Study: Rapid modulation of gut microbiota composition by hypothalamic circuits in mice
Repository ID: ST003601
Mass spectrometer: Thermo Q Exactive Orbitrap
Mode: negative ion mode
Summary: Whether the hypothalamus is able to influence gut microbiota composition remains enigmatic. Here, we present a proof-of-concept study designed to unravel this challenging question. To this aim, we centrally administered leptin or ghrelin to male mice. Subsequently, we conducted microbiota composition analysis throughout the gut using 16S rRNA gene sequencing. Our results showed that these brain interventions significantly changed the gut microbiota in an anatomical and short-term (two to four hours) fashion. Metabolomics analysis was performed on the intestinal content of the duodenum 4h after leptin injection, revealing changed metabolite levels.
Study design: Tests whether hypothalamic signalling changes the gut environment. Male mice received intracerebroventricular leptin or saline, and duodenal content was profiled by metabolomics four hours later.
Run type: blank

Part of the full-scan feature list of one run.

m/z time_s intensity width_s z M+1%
149.996 278 5.6e6 19 - -
92.008 278 1.8e6 39 - -
80.975 278 1.1e6 10 - -
121.945 278 1.0e6 65 - -
66.010 281 4.7e5 42 - -
91.001 284 6.6e5 35 - -
146.967 291 8.8e6 29 1 0
89.025 294 9.3e5 55 - -
61.988 297 9.4e6 35 - -
149.996 300 5.5e6 32 - -
86.000 300 1.5e6 23 - -
126.937 300 9.2e5 52 - -
80.975 303 1.2e6 52 - -
91.027 303 1.7e5 39 - -
146.967 320 8.7e6 13 - -
80.975 329 1.1e6 26 - -
92.008 332 1.9e6 16 - -
86.000 332 1.6e6 39 - -
90.981 332 1.7e5 22 - -
149.996 336 5.3e6 39 - -
68.996 336 9.4e5 45 - -
133.016 336 6.3e5 71 - -
66.010 336 5.3e5 26 - -
182.983 336 4.2e5 19 - -
228.985 336 2.4e5 171 - -
128.037 339 1.6e6 58 - -
135.972 339 4.5e5 330 - -
96.010 342 2.7e5 324 - -
156.006 345 1.8e5 158 - -
169.052 349 8.3e5 333 - -
139.005 349 1.9e5 135 - -
166.016 349 1.7e5 139 1 13
80.975 355 1.1e6 26 - -
124.985 355 8.0e5 151 - -
68.996 355 7.6e5 35 - -
133.015 355 5.8e5 100 - -
91.004 358 9.9e7 35 1 0
160.843 358 2.3e6 32 - -
89.025 361 9.6e5 55 - -
182.982 365 3.6e5 35 - -
90.981 365 1.8e5 19 - -
91.002 368 8.1e5 39 - -
91.004 371 1.1e8 23 - -
61.988 378 1.2e7 103 - -
132.869 378 1.2e6 77 - -
146.967 381 1.3e7 61 - -
80.975 381 9.9e5 32 - -
316.921 384 1.9e5 113 - -
247.917 384 1.7e5 119 - -
332.895 384 1.6e5 65 - -
91.028 387 2.1e5 48 - -
100.005 387 1.7e5 177 - -
148.971 390 1.7e5 232 - -
68.996 394 6.8e5 13 - -
91.004 397 1.1e8 32 - -
146.967 397 1.3e7 32 - -
128.037 397 1.8e6 61 - -
231.944 397 7.5e5 106 - -
204.925 400 3.7e5 303 - -
68.996 407 7.0e5 32 - -
182.998 407 2.2e5 42 - -
89.025 410 1.2e6 48 - -
86.000 410 1.0e6 22 - -
248.922 410 1.0e6 199 - -
136.864 410 4.0e5 348 - -
182.983 410 2.8e5 90 - -
91.002 416 8.1e5 48 - -
91.004 419 1.3e8 26 - -
132.869 419 1.5e6 55 - -
119.948 426 2.4e6 16 - -
80.975 429 1.1e6 42 - -
146.967 432 1.0e7 109 - -
128.037 432 2.0e6 29 - -
134.866 432 9.5e5 364 - -
91.004 442 1.4e8 26 - -
216.881 448 2.1e5 116 - -
119.948 451 3.1e6 433 - -
128.037 451 2.1e6 32 - -
91.027 455 2.8e5 19 - -
213.884 458 1.6e5 177 - -
121.945 461 1.0e6 122 - -
68.996 461 5.7e5 19 - -
61.988 464 9.6e6 16 - -
89.025 464 1.8e6 38 - -
259.816 464 4.5e5 141 - -
90.981 464 2.7e5 38 - -
177.907 464 2.6e5 316 - -
160.843 468 2.0e7 45 - -
162.840 468 1.8e7 48 - -
257.819 468 1.3e6 138 - -
80.975 468 1.2e6 54 - -
245.895 468 3.9e5 164 - -
199.806 468 2.7e5 145 - -
175.026 468 2.6e5 115 - -
71.014 468 2.1e5 215 - -
197.890 468 2.1e5 112 - -
164.840 471 2.0e5 55 - -
91.004 474 1.5e8 29 1 2
218.877 474 3.3e5 116 - -
186.865 474 3.2e5 164 - -
